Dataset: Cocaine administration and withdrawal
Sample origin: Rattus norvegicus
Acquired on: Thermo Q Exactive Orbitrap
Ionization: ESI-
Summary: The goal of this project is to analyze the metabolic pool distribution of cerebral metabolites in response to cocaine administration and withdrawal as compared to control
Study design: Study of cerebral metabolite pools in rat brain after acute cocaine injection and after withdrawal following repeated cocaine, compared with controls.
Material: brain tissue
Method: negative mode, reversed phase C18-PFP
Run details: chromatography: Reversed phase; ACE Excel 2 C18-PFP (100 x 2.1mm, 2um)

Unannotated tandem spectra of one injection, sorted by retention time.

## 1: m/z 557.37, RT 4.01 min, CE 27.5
<pre>
ion at 359.25, 1.5
ion at 361.06, 1.6
ion at 377.40, 4.5
ion at 378.29, 7.5
ion at 379.20, 100.0
ion at 380.29, 21.1
ion at 394.30, 2.1
ion at 395.34, 62.6
ion at 396.45, 7.3
ion at 403.23, 5.3
ion at 430.18, 2.9
ion at 436.89, 5.7
ion at 438.39, 2.4
ion at 454.47, 2.5
ion at 470.98, 3.4
ion at 482.74, 4.1
ion at 489.13, 2.0
ion at 494.23, 2.4
ion at 495.03, 2.6
ion at 496.25, 1.4
ion at 501.11, 1.8
ion at 511.12, 3.9
ion at 512.15, 8.7
ion at 513.55, 15.1
ion at 514.49, 8.1
ion at 521.33, 8.5
ion at 525.05, 6.4
ion at 526.24, 6.3
ion at 527.20, 5.8
ion at 534.53, 3.6
ion at 535.39, 10.5
ion at 537.98, 7.9
ion at 538.97, 23.5
ion at 540.33, 11.4
ion at 541.15, 3.4
ion at 546.28, 8.0
</pre>

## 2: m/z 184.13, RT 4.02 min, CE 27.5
<pre>
ion at 56.88, 3.6
ion at 68.86, 3.5
ion at 72.89, 4.9
ion at 89.01, 33.9
ion at 92.02, 1.2
ion at 93.13, 7.1
ion at 94.00, 2.8
ion at 97.12, 5.7
ion at 100.04, 1.6
ion at 100.99, 8.1
ion at 109.03, 23.5
ion at 109.98, 1.6
ion at 111.02, 2.9
ion at 113.06, 4.6
ion at 114.03, 1.1
ion at 118.86, 1.7
ion at 121.02, 3.4
ion at 123.20, 5.7
ion at 124.94, 7.1
ion at 126.21, 7.2
ion at 134.89, 7.7
ion at 137.11, 5.8
ion at 138.93, 100.0
ion at 140.19, 25.9
ion at 141.14, 50.1
ion at 146.29, 1.7
ion at 150.96, 4.9
ion at 152.93, 20.5
ion at 154.93, 5.2
ion at 156.03, 2.8
ion at 157.10, 3.2
ion at 165.07, 69.8
ion at 165.94, 7.2
ion at 167.08, 22.2
ion at 168.16, 3.4
ion at 184.02, 4.3
</pre>

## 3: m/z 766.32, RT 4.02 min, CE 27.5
<pre>
ion at 669.19, 1.9
ion at 679.17, 1.7
ion at 682.66, 1.5
ion at 687.13, 9.9
ion at 687.82, 3.6
ion at 691.14, 4.9
ion at 697.44, 14.0
ion at 698.25, 1.7
ion at 702.91, 2.6
ion at 705.27, 2.1
ion at 706.13, 1.8
ion at 707.44, 8.5
ion at 708.22, 3.2
ion at 712.30, 8.5
ion at 716.09, 1.8
ion at 721.98, 12.8
ion at 725.79, 52.8
ion at 726.54, 6.7
ion at 729.89, 10.5
ion at 731.30, 10.2
ion at 732.65, 4.9
ion at 735.68, 62.8
ion at 736.49, 7.0
ion at 739.73, 9.9
ion at 741.84, 100.0
ion at 742.87, 3.1
ion at 744.25, 10.0
ion at 745.37, 32.5
ion at 746.20, 30.6
ion at 747.02, 7.4
ion at 749.27, 1.7
ion at 750.34, 49.0
ion at 751.34, 51.9
ion at 751.96, 68.9
ion at 754.55, 9.3
ion at 756.45, 61.8
</pre>

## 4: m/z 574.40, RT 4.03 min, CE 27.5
<pre>
ion at 411.24, 1.1
ion at 529.21, 1.7
ion at 531.14, 3.0
ion at 555.18, 1.1
ion at 556.18, 3.5
ion at 562.54, 5.9
ion at 563.52, 100.0
ion at 565.09, 1.2
</pre>

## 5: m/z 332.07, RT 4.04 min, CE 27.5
<pre>
ion at 119.98, 2.9
ion at 167.20, 3.1
ion at 211.11, 15.0
ion at 245.11, 100.0
ion at 246.14, 2.7
ion at 287.17, 1.2
ion at 313.20, 1.0
</pre>

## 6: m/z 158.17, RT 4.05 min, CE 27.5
<pre>
ion at 61.05, 0.1
ion at 85.03, 0.1
ion at 95.07, 0.1
ion at 112.85, 0.1
ion at 137.13, 0.1
ion at 137.88, 0.1
ion at 141.88, 0.1
ion at 158.33, 100.0
</pre>

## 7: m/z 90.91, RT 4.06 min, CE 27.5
<pre>
ion at 59.02, 7.3
ion at 70.99, 7.8
ion at 89.03, 2.5
ion at 90.89, 100.0
</pre>

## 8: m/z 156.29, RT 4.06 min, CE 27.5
<pre>
ion at 111.09, 0.9
ion at 137.02, 1.2
ion at 156.13, 100.0
</pre>

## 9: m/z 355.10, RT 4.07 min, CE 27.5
<pre>
ion at 193.18, 3.8
ion at 237.04, 27.2
ion at 267.28, 3.3
ion at 311.18, 100.0
</pre>

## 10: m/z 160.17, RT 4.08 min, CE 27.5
<pre>
ion at 159.13, 100.0
ion at 160.16, 15.8
</pre>

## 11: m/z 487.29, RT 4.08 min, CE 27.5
<pre>
ion at 167.05, 67.5
ion at 168.00, 9.0
ion at 189.08, 20.0
ion at 222.23, 10.6
ion at 258.38, 11.5
ion at 323.03, 40.5
ion at 324.28, 42.1
ion at 325.13, 10.2
ion at 326.12, 8.4
ion at 335.08, 11.8
ion at 344.22, 10.5
ion at 357.36, 8.8
ion at 368.16, 10.3
ion at 369.33, 8.7
ion at 371.53, 8.8
ion at 377.22, 6.9
ion at 379.04, 7.7
ion at 381.03, 10.7
ion at 383.23, 11.4
ion at 389.53, 7.0
ion at 394.28, 19.3
ion at 395.21, 9.5
ion at 415.19, 16.4
ion at 424.20, 39.1
ion at 427.11, 7.7
ion at 428.34, 7.5
ion at 442.10, 28.3
ion at 443.18, 22.0
ion at 444.02, 12.3
ion at 452.36, 8.6
ion at 454.22, 13.4
ion at 457.06, 15.2
ion at 468.01, 12.6
ion at 469.48, 100.0
ion at 470.40, 25.7
ion at 487.41, 11.9
</pre>

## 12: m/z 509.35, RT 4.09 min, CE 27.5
<pre>
ion at 345.39, 1.0
ion at 389.33, 37.0
ion at 390.27, 6.5
ion at 447.35, 2.3
ion at 464.77, 1.6
ion at 473.18, 11.6
ion at 474.19, 3.8
ion at 491.22, 100.0
ion at 492.38, 29.6
ion at 509.26, 1.0
</pre>
